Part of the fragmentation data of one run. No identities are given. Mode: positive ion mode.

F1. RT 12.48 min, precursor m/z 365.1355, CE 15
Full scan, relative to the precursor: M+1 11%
119.0478 94
129.8300 56
184.8894 100
228.1397 59
311.2742 41
327.1377 68
365.1301 56

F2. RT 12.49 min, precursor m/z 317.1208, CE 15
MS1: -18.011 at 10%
107.0827 80
122.0943 50
129.1111 69
149.0726 47
163.0113 69
221.1862 56
260.1746 61
263.1561 42
317.1196 100

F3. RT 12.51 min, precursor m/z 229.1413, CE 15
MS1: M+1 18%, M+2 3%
125.8420 75
130.0401 67
131.0746 85
156.9787 71
157.0674 98
174.1296 67
187.0971 100
189.1129 73
207.0284 71
216.0974 96

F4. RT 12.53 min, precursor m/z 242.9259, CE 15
134.0617 100
135.1043 53
148.0896 53
150.0739 83
165.1184 67
185.0708 81
186.1040 55
187.0883 53
198.9847 100
201.1589 58

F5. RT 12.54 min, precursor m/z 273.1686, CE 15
132.0543 20
135.0576 35
171.1241 14
173.1310 16
174.0950 29
177.1425 15
212.2068 17
258.1463 20
260.1306 18
273.1682 100

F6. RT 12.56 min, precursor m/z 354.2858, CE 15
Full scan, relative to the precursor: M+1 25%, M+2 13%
136.0327 63
153.9793 73
169.8760 100
180.1300 62
184.7854 62
187.9481 85
275.7844 81
308.2728 75
311.2447 85
318.7937 65

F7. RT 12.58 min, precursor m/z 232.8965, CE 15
118.0592 36
118.0662 66
134.0602 62
158.0933 65
172.1137 85
174.1313 100
176.0738 85
176.0827 88
176.1222 46
176.1433 81

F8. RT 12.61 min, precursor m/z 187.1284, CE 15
107.0623 28
122.0846 51
130.0527 30
145.0784 47
159.0955 32
160.0894 60
162.1004 79
164.1218 100
173.1085 49
174.1035 40

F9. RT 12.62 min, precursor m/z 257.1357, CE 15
119.0730 52
147.0844 52
150.1035 100
169.0652 65
175.1006 65
188.1218 52
188.1392 54
201.1130 52
211.0659 63
246.1468 72

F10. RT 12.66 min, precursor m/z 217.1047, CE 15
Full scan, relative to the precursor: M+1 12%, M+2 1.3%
103.9477 56
115.0527 67
121.0927 65
136.0990 79
143.1385 56
159.8923 65
160.1117 79
177.0506 73
204.1046 100
217.1032 60

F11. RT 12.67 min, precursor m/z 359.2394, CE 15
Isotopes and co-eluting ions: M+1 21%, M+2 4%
133.9833 4
176.1186 4
235.1556 7
271.9144 9
300.0580 5
304.2263 4
312.0832 6
315.7922 6
321.8289 7
359.2417 100

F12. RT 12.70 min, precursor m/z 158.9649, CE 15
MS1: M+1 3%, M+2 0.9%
101.9205 72
114.9805 49
117.0467 74
117.8660 45
118.0663 62
126.8488 68
135.8191 100
144.0813 81
145.0774 79
148.9596 51

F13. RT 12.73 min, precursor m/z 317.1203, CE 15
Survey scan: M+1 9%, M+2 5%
117.0377 21
140.0516 16
171.0924 14
181.9434 21
184.1090 17
190.1566 18
235.1757 24
279.0739 20
294.0931 31
317.1182 100

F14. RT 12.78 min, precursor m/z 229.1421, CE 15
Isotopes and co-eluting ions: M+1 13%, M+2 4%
120.8899 48
132.0060 54
143.1335 65
149.0823 59
188.2014 68
189.1279 82
199.7791 46
202.1465 53
214.8421 53
229.1404 100

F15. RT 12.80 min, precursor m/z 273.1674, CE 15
116.9764 30
149.0711 47
172.0888 28
173.1273 35
175.1000 28
180.0842 43
197.1098 31
199.0744 29
230.1921 32
273.1679 100

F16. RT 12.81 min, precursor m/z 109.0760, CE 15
106.2847 100

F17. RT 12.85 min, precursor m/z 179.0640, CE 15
100.0182 23
102.0325 22
109.0100 27
123.0696 51
124.0978 27
135.0155 20
136.0208 69
163.0993 23
163.1104 23
179.0638 100

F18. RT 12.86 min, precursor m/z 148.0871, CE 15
103.0550 90
107.0488 42
109.0757 58
111.0904 40
122.0738 55
133.0889 62
133.1791 43
148.0886 100

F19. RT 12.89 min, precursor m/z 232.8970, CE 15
122.0895 57
136.9201 69
147.1374 78
148.0901 100
162.0939 65
181.9674 67
189.1394 85
194.7968 65
201.1177 70
219.1518 74

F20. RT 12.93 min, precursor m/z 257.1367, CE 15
133.0848 26
175.1128 88
175.1233 100
184.1373 34
186.0987 25
189.1288 26
204.1037 21
240.0918 28
242.0974 22
255.1484 21

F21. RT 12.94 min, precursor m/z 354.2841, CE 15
135.0551 29
158.0998 26
177.0760 40
197.1117 100
226.0804 28
256.1602 69
257.1028 60
259.1920 79
308.2105 29

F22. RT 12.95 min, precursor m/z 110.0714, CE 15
110.0737 100

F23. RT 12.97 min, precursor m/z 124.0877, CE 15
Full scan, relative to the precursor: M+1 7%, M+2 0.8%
109.0207 16
113.9495 20
114.0452 20
124.0899 100

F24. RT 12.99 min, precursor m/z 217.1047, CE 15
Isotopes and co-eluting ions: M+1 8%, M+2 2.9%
119.0871 39
131.0562 37
146.0797 27
160.0973 34
166.1217 30
175.1213 24
176.1154 25
178.1140 45
198.1041 100
201.0991 41

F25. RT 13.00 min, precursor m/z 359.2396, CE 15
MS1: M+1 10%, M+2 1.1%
122.9241 5
184.0845 5
216.8317 4
232.0416 4
240.1268 3
247.0334 4
269.2495 4
275.1306 4
275.1967 3
359.2402 100

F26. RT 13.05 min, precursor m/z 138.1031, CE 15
137.1100 62
138.0945 100
138.4912 74

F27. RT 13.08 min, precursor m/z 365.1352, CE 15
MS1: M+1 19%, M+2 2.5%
133.9890 41
171.1976 26
184.8880 30
197.2348 100
249.0248 30
281.1509 30
289.7368 41
321.2963 31
324.2802 34
326.9644 62

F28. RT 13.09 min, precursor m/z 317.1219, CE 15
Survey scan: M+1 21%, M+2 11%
121.0885 16
132.0791 38
151.0769 20
174.1325 22
189.9438 14
204.7811 14
238.1119 20
250.2334 22
251.0603 17
317.1181 100

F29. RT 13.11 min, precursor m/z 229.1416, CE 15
104.1430 31
112.1462 29
134.9165 28
148.0836 29
148.0880 100
155.8990 28
158.9953 33
210.1482 29
213.1120 28
216.0854 31

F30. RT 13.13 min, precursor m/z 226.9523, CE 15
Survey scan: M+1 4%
142.1609 34
148.0864 100
173.0737 18
175.1055 19
189.1130 22
197.0626 28
198.0870 22
199.0981 22
201.1332 19
214.1187 31

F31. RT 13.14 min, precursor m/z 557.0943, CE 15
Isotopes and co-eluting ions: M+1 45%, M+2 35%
133.0882 41
158.9656 100
245.1155 44
269.0752 42
361.3697 46
363.0936 56
422.8735 56
424.4729 47
435.8733 64
456.0131 51

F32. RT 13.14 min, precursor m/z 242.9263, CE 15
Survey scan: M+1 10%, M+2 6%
124.0863 91
133.0142 50
154.0789 52
156.0694 59
165.1129 76
185.0590 87
201.1083 63
224.1154 85
226.0853 80
229.1099 100

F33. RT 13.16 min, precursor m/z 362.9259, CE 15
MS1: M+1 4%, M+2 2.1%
103.9777 79
151.1439 51
158.1603 50
160.1633 52
185.8035 50
254.9734 100
257.9411 60
285.0734 52
319.6684 54
354.4320 52

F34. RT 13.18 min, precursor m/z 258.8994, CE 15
117.0667 31
133.0798 31
135.0967 49
150.1060 49
158.0849 100
159.0989 35
160.0856 45
188.1165 41
189.1014 35
210.0000 38

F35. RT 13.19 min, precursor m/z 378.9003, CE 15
109.0753 38
129.0713 49
184.1088 46
194.9980 100
277.0961 65
277.8885 97
322.1447 43
337.1393 41
339.1584 49
362.2679 38

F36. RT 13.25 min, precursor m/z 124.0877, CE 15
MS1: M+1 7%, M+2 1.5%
101.0140 52
102.9287 50
106.9050 40
107.9780 55
108.8682 67
109.8624 79
110.1192 52
111.0356 64
115.8765 48
124.0905 100

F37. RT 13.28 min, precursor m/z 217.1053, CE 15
120.0575 48
120.0695 24
133.0773 56
150.0446 37
163.0972 49
173.1073 39
175.1144 35
176.1220 31
190.1401 31
217.1027 100

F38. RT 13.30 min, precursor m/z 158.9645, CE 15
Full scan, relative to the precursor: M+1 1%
115.0530 100
116.0587 87
118.0516 89
119.0625 76
122.0852 68
123.1290 76
125.0939 71
133.9573 71
143.0731 62
145.1764 70

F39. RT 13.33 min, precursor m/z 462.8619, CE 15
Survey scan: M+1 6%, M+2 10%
106.9513 49
122.9262 100
158.0715 56
174.9407 43
191.0348 45
191.9269 43
202.8675 58
216.1253 47
317.0638 57
370.3426 64

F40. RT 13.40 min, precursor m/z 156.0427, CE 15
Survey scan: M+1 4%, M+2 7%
115.9668 100
117.9593 54
147.0637 77

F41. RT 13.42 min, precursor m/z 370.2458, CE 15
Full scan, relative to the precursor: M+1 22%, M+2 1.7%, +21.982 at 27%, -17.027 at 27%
124.0887 56
173.9893 54
174.9143 37
203.8931 54
212.0588 45
214.9181 100
231.8869 43
255.9121 69
262.9134 43
272.8533 39

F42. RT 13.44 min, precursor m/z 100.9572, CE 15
100.5631 48
101.3229 100

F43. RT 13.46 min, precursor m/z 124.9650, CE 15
113.6125 100

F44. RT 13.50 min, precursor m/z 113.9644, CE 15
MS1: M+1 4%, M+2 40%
104.1655 36
105.6016 100
106.0212 31
106.4932 53
108.1009 76
108.6899 53
108.7887 44
109.3813 35

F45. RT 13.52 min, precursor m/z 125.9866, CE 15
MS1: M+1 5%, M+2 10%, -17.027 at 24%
120.9693 100

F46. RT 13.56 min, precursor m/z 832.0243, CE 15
288.1401 44
399.1648 28
411.3297 23
428.1088 34
529.2435 100
535.3043 23
543.7775 38
571.8413 42
645.2797 26
709.3794 34

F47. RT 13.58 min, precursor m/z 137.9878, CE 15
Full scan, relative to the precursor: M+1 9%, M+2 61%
101.3853 39
102.6847 36
103.1104 22
105.8379 64
109.8092 23
114.9820 100
117.3553 28
117.7304 26
127.3756 29
128.7115 68

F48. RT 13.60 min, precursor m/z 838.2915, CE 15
284.2468 21
326.1657 21
363.8418 100
540.6486 30
562.5565 45
585.6719 35
688.2947 72
706.3411 75
716.7780 23
821.4686 38

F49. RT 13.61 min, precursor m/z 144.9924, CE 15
108.0695 100

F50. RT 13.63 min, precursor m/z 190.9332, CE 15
110.0096 83
115.9670 100
125.1348 60
129.9099 62
135.0457 90
136.1282 60
149.9503 80
170.0897 88
180.9322 62
185.9712 55

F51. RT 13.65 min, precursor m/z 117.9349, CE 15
118.0854 100

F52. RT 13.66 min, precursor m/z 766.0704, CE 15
106.8909 100
170.0994 11
181.9915 15
207.1283 10
228.7536 12
271.1205 14
423.2675 11
543.5278 12
543.6547 10
707.5677 10

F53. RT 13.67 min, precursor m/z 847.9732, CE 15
156.0475 41
224.1801 35
351.6642 20
529.1641 24
532.3337 23
538.0034 100
589.5551 19
727.3899 25
742.8187 18
831.3703 22

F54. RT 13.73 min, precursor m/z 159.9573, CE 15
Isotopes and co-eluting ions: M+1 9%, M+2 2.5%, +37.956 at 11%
103.0073 100
133.1608 65
138.6064 83

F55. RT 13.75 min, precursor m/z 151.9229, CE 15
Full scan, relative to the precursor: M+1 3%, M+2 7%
113.9645 100
115.2445 94

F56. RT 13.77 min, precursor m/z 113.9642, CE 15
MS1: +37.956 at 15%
104.3636 100
108.1124 26

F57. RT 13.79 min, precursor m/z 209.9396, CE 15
101.9397 12
107.0590 14
122.9670 9
132.9037 18
132.9079 14
139.9585 11
149.9060 16
150.9057 9
176.8946 12
190.8702 100

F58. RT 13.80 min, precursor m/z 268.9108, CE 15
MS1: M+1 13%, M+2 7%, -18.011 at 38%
132.9060 100
148.9168 39
150.9166 47
163.9931 45
166.9374 54
168.0776 38
173.9161 34
217.8177 72
247.8707 42
248.9899 31

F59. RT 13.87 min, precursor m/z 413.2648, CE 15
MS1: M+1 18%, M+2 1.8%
197.8686 74
217.8477 100
232.9559 83
233.8777 66
249.8353 57
251.8401 81
297.8021 96
301.7951 83
337.8353 60
339.8349 85

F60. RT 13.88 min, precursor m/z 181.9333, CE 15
102.9795 76
106.9240 71
113.9648 71
117.9314 100
119.0873 90
141.9842 71

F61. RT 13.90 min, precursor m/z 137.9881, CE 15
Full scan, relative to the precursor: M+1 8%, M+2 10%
106.0900 29
110.8762 76
112.0063 39
115.9605 100
117.9639 39
119.8855 23
129.1487 52

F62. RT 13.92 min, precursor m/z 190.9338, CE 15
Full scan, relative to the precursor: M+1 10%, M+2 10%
107.9310 100
112.9608 38
123.0234 64
132.9032 46
135.0459 67
169.1685 38
187.1234 36

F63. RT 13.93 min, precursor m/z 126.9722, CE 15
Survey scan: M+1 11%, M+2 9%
118.0282 100

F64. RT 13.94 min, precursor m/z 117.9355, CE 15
104.7435 100

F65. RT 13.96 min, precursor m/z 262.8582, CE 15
116.9106 64
133.9134 75
150.9136 100
151.9215 43
152.9218 60
155.0049 60
181.9345 34
188.8929 37
198.8136 75
258.8414 48

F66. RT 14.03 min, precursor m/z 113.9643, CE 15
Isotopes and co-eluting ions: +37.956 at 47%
101.9339 29
105.1641 100
105.4381 79
107.4449 71

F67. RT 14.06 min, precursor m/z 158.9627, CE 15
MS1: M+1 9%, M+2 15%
112.0200 43
117.9831 61
127.0537 100
130.0655 78

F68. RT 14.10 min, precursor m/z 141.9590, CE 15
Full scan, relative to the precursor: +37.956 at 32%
102.0148 100

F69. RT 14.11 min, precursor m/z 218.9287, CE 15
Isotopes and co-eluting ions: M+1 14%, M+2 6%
115.9697 25
118.9209 100
119.1338 35
132.9046 69
132.9487 40
133.9118 29
136.9304 46
160.9545 30
180.9868 35
202.0795 31

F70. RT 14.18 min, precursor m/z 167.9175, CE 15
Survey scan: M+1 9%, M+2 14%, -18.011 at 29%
115.9531 100
152.0603 74

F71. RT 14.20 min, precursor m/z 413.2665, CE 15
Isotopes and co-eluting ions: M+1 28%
233.8572 63
248.8273 43
267.8445 70
286.8725 50
301.1409 100
303.7605 78
303.8443 55
326.8708 48
326.9648 57
332.2708 44

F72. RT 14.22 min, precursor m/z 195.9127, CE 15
116.0216 100
118.9226 79
120.9523 56
124.0887 44
150.9185 42
162.0050 65
163.8459 50
175.1349 58
180.2079 60
189.2144 34

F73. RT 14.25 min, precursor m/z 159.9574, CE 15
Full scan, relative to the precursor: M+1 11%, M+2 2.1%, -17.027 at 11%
121.0136 100
133.0652 100

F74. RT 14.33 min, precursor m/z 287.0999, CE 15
157.8973 33
167.9250 36
172.8571 38
172.8629 45
209.8709 100
209.8800 37
210.8850 41
212.8665 41
227.8838 90
259.7641 38

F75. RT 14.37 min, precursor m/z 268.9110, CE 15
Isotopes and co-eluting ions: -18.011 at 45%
128.0916 31
132.9059 100
165.9481 31
166.9322 41
168.9288 66
170.0590 21
194.9786 27
223.8747 95
250.3025 25
264.0792 24

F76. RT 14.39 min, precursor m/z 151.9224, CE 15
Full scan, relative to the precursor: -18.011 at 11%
105.3435 79
148.0396 100

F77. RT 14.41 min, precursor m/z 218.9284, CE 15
103.9308 55
115.0511 71
116.9508 100
122.9436 63
126.8695 100
133.9151 63
136.0918 63
159.9557 58
197.0116 50
206.8138 68

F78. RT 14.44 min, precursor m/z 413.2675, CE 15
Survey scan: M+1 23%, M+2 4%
200.0283 59
255.8036 65
266.7871 72
266.8376 52
267.8466 80
286.0514 54
325.8682 100
351.8037 56
355.7614 80
375.7625 48

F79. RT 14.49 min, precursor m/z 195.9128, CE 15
116.9223 64
116.9523 36
118.9201 81
131.8293 98
135.0891 64
140.9617 90
154.9726 43
160.1143 40
179.1032 100

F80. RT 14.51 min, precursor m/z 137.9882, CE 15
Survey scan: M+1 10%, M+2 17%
113.0202 43
124.6530 100

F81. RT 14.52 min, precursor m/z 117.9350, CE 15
117.9578 100

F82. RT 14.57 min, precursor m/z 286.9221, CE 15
128.8726 23
151.1248 26
163.9226 22
166.9301 28
173.0995 32
180.9221 18
209.8743 100
213.8726 18
227.8876 38
274.9521 19

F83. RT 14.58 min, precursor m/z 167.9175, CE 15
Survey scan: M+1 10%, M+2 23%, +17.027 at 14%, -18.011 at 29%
152.0606 61
153.0714 100

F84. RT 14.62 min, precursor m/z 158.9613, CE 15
109.4714 68
131.0728 100
133.0292 100

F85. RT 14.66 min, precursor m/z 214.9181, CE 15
118.9215 35
129.0718 100
153.0254 39
179.8759 51
188.8401 39

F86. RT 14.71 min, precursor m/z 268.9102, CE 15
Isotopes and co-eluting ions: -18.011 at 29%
114.9614 32
132.9055 63
159.1165 51
162.9939 56
182.9363 37
184.9430 56
192.9124 36
210.9228 39
216.2016 51
236.0547 100

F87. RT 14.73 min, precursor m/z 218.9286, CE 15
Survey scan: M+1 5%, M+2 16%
118.9209 60
132.9045 37
138.1802 43
138.9650 100
147.9769 40
157.1049 39
160.8442 60
168.8396 31
180.0860 31
189.1184 29

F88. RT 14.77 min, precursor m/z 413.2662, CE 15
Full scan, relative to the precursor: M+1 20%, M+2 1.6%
186.9118 53
222.8171 49
242.8570 100
249.8637 56
267.8395 65
267.8485 70
279.8388 65
301.1459 81
343.2965 72
394.7889 53

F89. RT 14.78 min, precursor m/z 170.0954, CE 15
100.9338 92
103.9655 50
126.0749 100
144.0840 67
170.0984 42

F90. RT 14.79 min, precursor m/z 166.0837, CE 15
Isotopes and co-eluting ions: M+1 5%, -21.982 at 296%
124.0898 100

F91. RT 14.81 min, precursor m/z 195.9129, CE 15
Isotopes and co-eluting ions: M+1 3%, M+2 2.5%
103.0675 65
120.9548 45
130.0459 68
133.9480 44
138.9537 100
151.0394 40
152.1723 40
161.1548 37
168.1004 46
176.9703 68

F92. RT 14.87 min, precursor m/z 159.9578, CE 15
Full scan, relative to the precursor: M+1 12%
116.9007 100
124.8424 73
131.9335 69
142.0833 58
143.9451 69
149.8145 92

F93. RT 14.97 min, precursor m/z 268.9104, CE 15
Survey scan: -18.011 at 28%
115.0546 55
131.9175 37
135.0472 52
151.9250 100
152.0578 40
156.0410 32
187.8823 40
192.8636 66
212.8754 69
217.7609 34

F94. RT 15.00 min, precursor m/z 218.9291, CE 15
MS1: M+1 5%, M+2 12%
113.9275 62
118.9204 52
129.0739 49
131.9160 43
135.8370 75
137.1669 48
143.8585 100
159.9585 48
200.8179 60
205.8188 65

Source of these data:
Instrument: Waters SYNAPT G2-S
